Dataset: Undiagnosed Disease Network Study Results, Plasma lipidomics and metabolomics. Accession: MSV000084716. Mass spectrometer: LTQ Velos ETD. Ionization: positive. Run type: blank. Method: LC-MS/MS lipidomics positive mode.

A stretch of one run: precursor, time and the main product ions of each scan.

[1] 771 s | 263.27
123.0828:2,132.1305:100,146.1560:3,167.1985:1,189.1470:1,203.1258:2,205.1259:2,217.1707:3
221.1640:2,227.2287:1,245.1647:24,246.1417:1

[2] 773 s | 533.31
329.1810:6,343.1424:12,357.2093:7,403.3196:21,413.1857:6,433.1171:6,445.3761:20,456.5358:6
457.3806:10,473.3481:40,474.6917:6,475.3894:15,487.3602:8,489.2826:12,497.4605:12,498.3952:17
514.6683:19,515.4363:100,516.3288:47,521.9150:6,524.8950:69,527.4398:6

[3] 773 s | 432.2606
123.0311:5,127.1596:8,137.1451:5,275.2381:8,289.2982:8,293.2581:6,303.2180:5,313.2690:9
319.1604:7,321.0133:12,323.1174:6,329.2493:5,333.2516:5,345.2538:7,373.3074:19,375.1926:15
387.3345:9,389.3791:5,397.2888:12,398.2464:8,415.2794:100,416.2426:89

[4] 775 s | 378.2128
85.1126:10,95.0874:11,97.0131:24,99.0673:45,111.1444:23,113.0527:38,115.1048:41,123.0222:18
125.0645:8,129.0919:10,137.1039:11,139.1224:9,141.0911:26,141.9232:11,157.2048:25,231.1373:12
248.2163:37,318.0763:13,320.1061:9,343.1783:16,360.3206:100,361.2163:67

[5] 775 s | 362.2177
97.1337:12,99.0703:17,101.0953:15,111.0531:10,113.0705:18,115.1573:5,123.0701:9,136.9978:4
157.0103:17,181.1522:6,232.2913:6,243.2097:5,260.1656:4,301.1715:5,302.1719:10,303.2207:4
304.0711:4,311.1996:7,327.3647:10,343.4021:7,344.2923:43,345.1901:100

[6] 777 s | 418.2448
71.0328:7,113.1186:6,127.1444:41,149.1200:6,261.1803:5,275.1351:57,279.1942:7,289.1924:8
293.2070:40,313.2548:5,321.2573:6,331.3623:8,359.3053:16,361.2528:12,363.2796:15,373.2687:7
375.3681:6,383.2970:10,384.2368:6,391.3734:6,401.2731:100,402.3415:35

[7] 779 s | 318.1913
97.1326:13,101.1241:6,109.0967:5,111.0757:4,113.0330:8,115.0354:8,123.0510:5,125.0949:4
127.0993:5,137.1815:4,141.1518:4,155.1768:6,157.0719:35,165.1569:4,169.0837:10,183.0923:4
243.0302:6,255.1654:3,258.1827:3,273.2583:3,283.2568:9,301.1869:100

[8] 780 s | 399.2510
199.0753:15,225.1596:1,255.1753:2,267.1337:1,269.1037:2,299.1677:100,299.8331:3,311.0356:2
339.1757:2,353.2992:2,381.1873:9

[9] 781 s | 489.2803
283.2715:10,289.0863:6,299.2629:9,331.4041:7,359.2610:10,369.3286:8,373.0158:7,401.3066:24
413.3300:9,415.2439:7,427.5166:6,429.4445:12,431.2464:16,433.3021:9,443.5359:7,445.4063:7
454.3253:11,470.5411:17,471.3996:100,472.3031:54,480.1395:7,480.8952:75

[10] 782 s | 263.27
107.0855:1,109.1014:2,121.1011:2,123.0806:3,123.1168:1,132.1384:100,137.0964:2,146.1543:2
149.1322:1,151.0765:1,175.1114:2,203.1071:2,203.1430:1,205.0862:1,205.1221:2,217.1221:2
217.1594:2,227.1434:2,245.1178:4,245.1535:6,245.1906:2,245.2271:3

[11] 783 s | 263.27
132.1021:100,146.1587:2,149.1227:1,187.0331:1,189.1831:1,203.1163:2,205.1346:3,217.2209:3
221.1412:2,227.1305:1,235.2195:2,245.1743:22,246.1226:2

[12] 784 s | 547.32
177.1963:5,275.1026:6,341.2895:6,343.2955:7,355.3092:6,359.2263:5,403.3264:7,415.3045:6
417.2486:23,459.4174:19,470.4541:6,471.3301:6,473.3418:11,487.3778:22,489.4001:21,501.3642:6
503.4991:7,512.0777:20,528.5665:14,529.4697:100,530.3864:59,538.5267:13

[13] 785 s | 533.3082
255.1349:9,329.1407:7,343.2876:8,345.2411:7,363.0508:7,403.3134:27,413.2216:7,439.3700:6
445.3539:12,456.0970:7,457.2664:9,459.2677:8,471.4342:11,473.3081:27,475.2954:18,487.3296:9
489.3882:9,497.2710:12,498.2195:17,515.2963:100,516.2695:50,524.8530:57

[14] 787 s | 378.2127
101.1150:28,113.0680:38,115.1002:41,123.1317:18,125.1519:12,139.1002:17,155.0561:14,157.1825:31
159.1314:8,178.1786:7,191.2356:11,195.2444:11,197.1547:8,231.1768:14,248.2172:36,260.9914:8
318.2821:21,325.2295:7,342.2793:10,343.2318:30,360.2386:100,361.1620:72

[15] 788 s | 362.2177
97.0551:17,99.0300:20,101.1082:9,111.1517:7,113.1535:14,115.1373:10,132.1454:4,137.1339:4
139.1325:5,157.0905:10,169.1404:4,179.0577:4,181.1525:6,215.2025:5,232.2095:7,274.1140:5
285.1055:8,299.1735:6,302.2544:7,327.2961:10,344.1617:34,345.1934:100

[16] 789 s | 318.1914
99.1277:18,101.0658:8,111.0930:7,113.1309:8,115.0674:7,123.0994:5,125.1236:5,127.1659:5
141.0790:4,143.1255:4,155.0791:6,157.0615:35,165.1129:5,169.0600:8,183.2132:5,187.1326:4
203.1574:5,243.2092:7,273.2483:3,283.1884:8,300.3212:15,301.1448:100

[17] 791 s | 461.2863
141.1329:7,255.1160:16,256.1259:5,269.2364:8,273.1494:6,289.2022:5,307.1182:7,329.2114:9
341.1177:7,373.2402:11,387.3085:7,401.3221:18,403.2852:18,405.1690:15,415.3697:5,417.2678:6
419.2285:5,425.2971:7,426.3469:5,442.2083:6,443.2767:100,444.3036:51

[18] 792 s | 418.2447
85.0794:28,99.0928:4,113.0766:7,127.0688:93,141.0954:7,149.0447:8,261.2023:8,275.1751:100
289.0107:8,293.1529:38,307.2865:5,317.2376:4,331.2671:5,357.3543:6,359.2487:10,361.3535:7
363.2274:12,375.3419:7,383.3864:9,384.2643:7,401.2908:57,402.2823:17

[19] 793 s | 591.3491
285.1304:8,289.0860:8,347.2447:7,379.0688:8,417.2625:7,419.3765:10,449.3582:9,459.2917:7
461.1739:44,477.3606:9,503.2910:21,515.3835:10,517.3848:7,529.4264:8,531.3627:42,533.3886:34
545.4401:15,547.2944:15,555.2579:11,556.3126:7,573.3118:100,574.3498:75

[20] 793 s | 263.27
107.0858:1,109.0652:1,109.1008:1,121.1017:2,123.0804:2,132.1384:100,137.0961:2,146.1547:2
147.1168:1,151.1117:1,203.1073:2,203.1440:1,205.0857:2,205.1214:1,217.1220:2,217.1588:3
221.1167:1,227.1430:2,245.1172:3,245.1534:6,245.1904:3,245.2270:3

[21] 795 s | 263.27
123.1421:1,132.1000:100,151.0030:1,167.1878:1,175.1024:1,203.1637:3,205.2155:2,217.1197:3
219.2127:1,221.1550:1,227.1468:2,235.2464:1,245.1151:23,246.0184:1

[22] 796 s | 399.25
199.0495:15,225.1011:2,255.2061:2,267.1056:1,269.1417:2,299.1655:100,311.1429:1,339.1931:1
353.2635:2,381.2752:8,399.2444:13

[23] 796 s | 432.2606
123.1590:7,271.1644:5,275.2465:12,283.2473:5,289.2667:7,313.2511:9,319.1467:10,320.8559:16
323.0432:12,333.3328:5,345.3017:5,373.3782:11,375.3636:15,387.3585:13,389.2752:7,397.3322:8
398.3255:8,405.2797:7,414.2957:8,415.3274:100,416.2728:80,425.0876:6

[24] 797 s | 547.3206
255.1794:6,285.2296:5,313.1748:6,343.2264:5,359.2041:5,361.0429:6,401.3768:5,417.2252:24
427.2128:7,433.3638:6,459.2739:9,471.3398:6,473.2689:9,487.3529:16,489.3457:12,501.4209:8
503.2757:6,511.4220:9,512.3331:8,529.2592:100,530.3345:61,538.7412:5

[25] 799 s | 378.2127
99.0294:53,101.1395:21,111.0929:19,113.0155:30,115.1215:30,123.1244:17,124.1513:8,127.1189:10
137.1168:12,139.1668:9,141.0599:27,155.1479:11,157.1815:27,158.9731:12,231.1306:11,248.1920:34
290.2749:7,318.2179:6,343.2705:22,359.4350:13,360.3488:100,361.2916:64

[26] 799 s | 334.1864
101.1376:28,115.1349:30,125.0638:7,131.1284:17,139.1581:11,141.1309:11,143.0853:6,149.1834:12
153.1432:6,155.1622:7,157.1675:32,167.1963:20,170.9621:20,215.2016:26,257.2848:8,267.2432:6
274.2842:8,292.2059:7,298.1906:10,299.2775:20,316.3366:100,317.2938:84

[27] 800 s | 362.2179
95.1310:4,97.0732:13,99.0657:15,109.1197:4,111.0894:6,113.0919:16,115.1557:7,123.1554:9
141.1081:7,157.1533:9,181.1212:8,215.1934:4,232.1446:7,285.0974:5,295.3237:4,299.1677:6
302.2935:4,304.3372:4,317.0905:5,327.3450:4,344.2825:26,345.1950:100

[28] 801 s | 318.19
97.0908:15,99.0341:22,109.1383:8,113.0560:8,123.1649:6,125.0630:5,127.0090:6,137.1152:3
141.1819:7,143.1807:5,155.0964:4,157.0588:38,165.1528:4,169.0751:11,183.1477:4,187.0321:3
203.0850:4,243.1672:10,255.2120:3,283.1415:9,299.1523:3,301.1750:100

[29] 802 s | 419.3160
71.0964:10,85.0985:24,113.1420:4,127.0733:79,141.1857:5,149.0176:6,167.0538:3,195.2323:3
261.2184:6,273.9204:5,275.1260:100,279.2199:3,289.1467:7,293.2309:23,359.2198:5,361.2447:4
363.2285:5,373.3020:4,377.2963:3,383.2836:6,401.2903:31,402.2095:13

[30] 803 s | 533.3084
343.1915:13,345.1005:9,401.3180:11,403.2703:31,431.3451:9,445.3258:19,457.2489:13,459.1823:15
471.5183:12,473.3375:48,475.2701:30,487.4112:10,489.2299:16,491.1818:8,497.4002:16,498.3709:15
514.5958:16,515.3591:100,516.2541:53,521.9013:8,524.8138:67,525.5190:15

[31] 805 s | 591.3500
347.2955:8,349.1953:7,401.3166:10,403.2957:6,461.2567:30,477.2682:6,491.3812:8,503.3611:15
515.4353:7,517.3549:9,529.5067:8,530.8959:11,531.5521:12,533.2148:23,545.3382:7,547.3429:11
555.3732:8,556.4103:14,572.5593:13,573.4783:100,574.4108:56,582.6680:13

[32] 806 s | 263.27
109.1012:2,113.0596:1,121.1010:1,123.0803:3,123.1168:1,132.1384:100,135.1171:1,137.0965:2
146.1541:3,151.0753:2,175.1122:2,203.1064:2,205.0845:1,205.1219:2,217.1225:2,217.1589:2
221.1170:1,227.1433:1,245.1170:3,245.1537:6,245.1897:2,245.2268:3

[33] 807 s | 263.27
123.1167:1,132.1189:100,146.1816:2,151.1731:1,167.1358:1,203.2007:2,205.1963:3,217.1425:3
227.1912:2,235.2502:1,245.1886:21,246.1962:2

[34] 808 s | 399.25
199.0852:15,225.2004:1,255.1714:4,267.1917:1,269.1316:1,273.3141:1,299.1697:100,311.1980:1
339.2789:1,353.2231:2,381.3348:8

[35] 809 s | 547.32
211.1612:6,313.2390:6,343.2855:6,345.2595:7,357.2536:6,415.2977:7,417.2985:17,459.4095:16
471.3639:8,473.3831:9,485.5592:7,487.4911:14,488.4948:7,489.4317:22,501.4672:6,503.3703:14
511.5618:11,512.4457:12,528.5330:12,529.4924:100,530.4185:71,538.5931:18

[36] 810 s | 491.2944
123.0856:6,239.0575:5,307.2422:5,361.2289:7,371.2662:5,375.2636:5,377.3146:5,389.3333:6
391.2747:8,403.3260:20,417.2784:10,429.3901:8,431.2120:27,433.3537:17,445.2713:11,447.4049:9
455.3338:15,456.3946:9,472.4655:12,473.3535:100,474.2871:41,482.7192:11

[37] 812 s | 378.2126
95.1208:14,97.0225:41,113.1183:34,115.0236:50,117.1496:8,123.0944:36,125.1296:16,131.0570:10
137.0627:11,139.0366:10,141.0888:30,157.0487:44,159.1389:16,171.1295:9,248.1041:21,287.2115:10
290.2585:9,318.2281:25,332.2551:11,343.2802:10,360.2302:96,361.1744:100

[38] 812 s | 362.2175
95.1275:5,97.0493:18,99.0496:17,101.0120:15,109.0731:4,113.1007:16,115.0545:8,123.1218:11
139.0811:4,157.0346:20,181.1196:4,215.1358:5,232.1742:5,285.2493:7,299.1226:3,302.2591:9
303.1801:5,316.1966:3,317.0691:4,327.1906:9,344.2511:25,345.1423:100

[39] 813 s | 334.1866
99.1312:27,101.1080:31,111.1189:14,113.1407:28,115.1377:13,141.1499:10,149.0563:17,157.0533:21
167.0822:14,169.1569:29,171.1383:27,215.1467:16,234.1359:7,257.1543:8,274.2547:15,288.1537:11
292.2451:13,298.1520:14,299.3021:12,315.6982:9,316.3698:94,317.1476:100

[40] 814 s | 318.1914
95.1120:4,97.0723:14,99.0729:21,101.0568:6,109.0766:5,111.0814:4,113.1133:7,115.1210:8
122.9801:4,127.1149:4,137.1199:4,141.1575:5,143.1013:4,155.1804:4,157.0476:33,165.1583:4
169.1247:11,183.1017:4,243.0576:7,255.2680:3,283.2458:8,301.2040:100

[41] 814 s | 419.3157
103.9993:5,135.1149:4,149.0234:100,191.1771:4,202.9380:4,285.8173:4,360.8382:35,401.2909:4

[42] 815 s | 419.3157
85.1108:23,109.0821:2,127.1259:80,141.1394:6,149.0630:6,261.1287:12,275.0981:100,279.2798:3
289.2510:9,293.1060:24,307.2882:4,331.3582:5,359.2533:7,361.3383:4,363.1330:6,373.3548:3
375.3398:4,383.2524:3,384.2270:4,401.2873:33,402.2790:9,419.3141:67

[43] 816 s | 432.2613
123.0553:5,141.1540:10,247.2357:5,275.1834:18,277.2260:6,289.2467:5,293.2979:8,303.2885:6
313.0794:5,319.1223:6,321.0682:16,323.0092:7,345.1765:12,355.3145:5,359.3542:5,373.2681:14
375.3216:12,389.1820:6,397.3615:14,398.2697:8,415.3716:100,416.2601:77

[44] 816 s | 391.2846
99.1291:17,113.0869:48,114.1255:14,123.0870:9,125.0509:7,141.0417:7,149.0282:100,150.1168:37
157.1413:17,167.0278:20,168.0798:10,170.9807:7,261.2003:9,262.0959:23,279.1261:46,280.1476:85
332.3207:9,356.3647:8,357.2237:25,373.2552:9,374.3586:63,375.2475:63

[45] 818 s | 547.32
123.1581:7,343.1640:8,389.2151:5,399.3749:5,401.2080:5,417.2105:27,435.2534:6,445.3282:8
459.4124:8,471.3214:5,485.4471:9,486.7429:6,487.4377:15,489.2627:22,501.4205:8,503.3391:8
511.4198:14,512.2855:11,528.5385:14,529.4497:100,530.3291:52,538.5774:12

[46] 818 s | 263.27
109.1011:1,113.0599:2,121.1012:2,123.0806:3,123.1169:1,132.1384:100,137.0964:2,146.1542:2
151.0754:2,175.1110:1,189.1272:1,203.1067:2,203.1440:1,205.1221:1,217.1223:2,217.1590:2
221.1173:1,227.1443:1,245.1176:3,245.1536:7,245.1904:2,245.2268:3

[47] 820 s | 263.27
121.1053:1,132.1253:100,135.1118:1,137.1368:1,149.1913:1,151.1348:1,167.1651:1,175.1707:1
203.0897:2,205.1489:3,217.2283:2,221.1967:2,227.1076:2,245.1569:23,246.1717:1

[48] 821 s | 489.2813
123.1108:9,283.2113:7,327.2397:7,329.2134:5,341.3021:7,359.2964:14,377.2879:5,385.3163:10
391.2359:6,401.1261:15,412.3811:6,415.3116:6,429.3053:19,431.2449:27,443.2691:11,445.3550:8
453.2840:12,454.2682:12,461.3254:8,471.2717:100,472.3129:51,480.8145:65

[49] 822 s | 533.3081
291.1801:6,329.1717:8,343.2548:9,370.9364:7,403.1562:15,413.2816:7,419.2633:10,445.2816:23
457.3544:9,459.0046:12,471.4378:6,473.3446:26,474.8710:9,475.4956:14,487.3984:16,489.4054:9
497.4208:12,498.3994:8,515.3430:100,516.3252:38,524.8369:54,525.4574:7

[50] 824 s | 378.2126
97.1134:45,99.1288:61,101.1151:20,111.0977:25,113.0189:43,115.0208:49,123.0953:24,137.0538:15
139.1066:14,141.1133:28,142.1441:12,157.0773:21,169.2195:10,227.2004:11,231.0707:13,248.1659:23
318.1292:21,342.8774:29,359.6592:12,360.3857:92,361.1909:100,369.8704:11

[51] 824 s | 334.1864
97.0603:34,99.1345:25,101.0273:43,109.1260:14,111.0656:12,113.1420:25,123.1631:22,131.0968:14
149.0521:23,155.1297:10,157.1407:30,167.0766:12,169.0765:28,171.1186:23,180.1942:10,204.2061:20
215.1515:30,274.1092:11,288.3107:19,299.2979:20,316.3464:71,317.2021:100

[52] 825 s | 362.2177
97.0925:13,99.0455:19,101.0981:14,111.0599:9,113.1413:20,115.0809:9,123.0563:21,132.1488:5
137.1320:5,156.9991:20,215.1367:9,232.2554:8,243.1531:7,265.1537:6,285.2424:5,299.2487:6
302.1491:6,303.1526:4,317.2902:5,327.2132:10,343.3082:8,345.1902:100

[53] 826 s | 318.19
95.0822:5,97.0690:9,99.0764:17,101.0974:5,109.0771:5,111.0352:5,113.0613:7,123.1051:4
125.1549:4,127.1263:4,141.0727:4,143.1114:2,155.1582:3,157.0756:33,165.1562:4,169.1300:7
171.1342:3,183.2078:4,203.0986:2,243.0988:7,283.2304:7,301.0433:100

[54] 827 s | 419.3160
107.0865:6,109.1004:7,149.0236:100,172.1653:4,180.7837:5,229.0393:5,360.8409:30,399.1187:5

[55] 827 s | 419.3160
99.1366:4,113.0516:5,127.0681:73,141.1537:6,149.1018:12,261.2859:7,275.1026:100,279.2357:4
289.2579:6,293.1396:28,307.2939:3,331.2900:4,345.2553:5,359.2288:6,361.2978:5,363.1865:7
373.2304:6,377.3262:3,383.2916:7,384.2872:5,401.3022:49,402.2298:12

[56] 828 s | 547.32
323.3163:5,343.0582:6,359.2946:5,365.1931:6,389.2397:5,403.2716:7,415.3319:6,417.2225:29
443.2954:7,447.3183:6,459.2826:13,486.7244:7,487.4041:11,489.2209:20,503.3302:7,511.4420:7
512.3318:12,515.3665:5,528.6898:11,529.5116:100,530.3934:53,538.5658:5

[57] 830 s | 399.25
199.0483:16,225.0796:1,255.1918:5,267.1474:1,269.1653:1,273.1939:1,299.1681:100,311.1237:1
339.2367:1,353.3507:2,363.2926:1,381.2994:8

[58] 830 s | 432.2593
85.0293:12,123.1409:8,127.1653:37,167.0871:9,271.1955:7,275.1336:21,289.1577:20,293.2151:33
303.3798:8,307.2293:20,321.1783:14,323.1035:12,371.3806:11,373.3711:17,375.2986:14,387.4153:12
388.4009:7,397.2693:21,398.2942:17,414.4117:8,415.3537:99,416.3211:100

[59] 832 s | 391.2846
97.0831:12,113.0960:54,114.1464:17,123.1533:7,125.1643:5,127.1244:8,149.0163:100,150.0374:52
157.1408:21,167.0841:15,168.0784:9,261.0546:11,262.1826:22,277.1086:6,279.2248:48,280.2097:92
332.3430:12,341.1550:6,346.3365:7,357.3135:15,374.3796:64,375.3074:75

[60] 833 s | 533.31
327.2868:8,343.2613:9,345.2752:7,347.3179:8,359.3929:7,403.2576:30,413.2954:10,445.3398:26
457.3326:11,459.4501:10,473.2765:42,475.4010:25,487.3124:15,491.5113:7,497.4591:19,498.3592:17
514.8379:8,515.4747:100,516.4688:46,521.9958:14,524.8679:89,525.4738:8
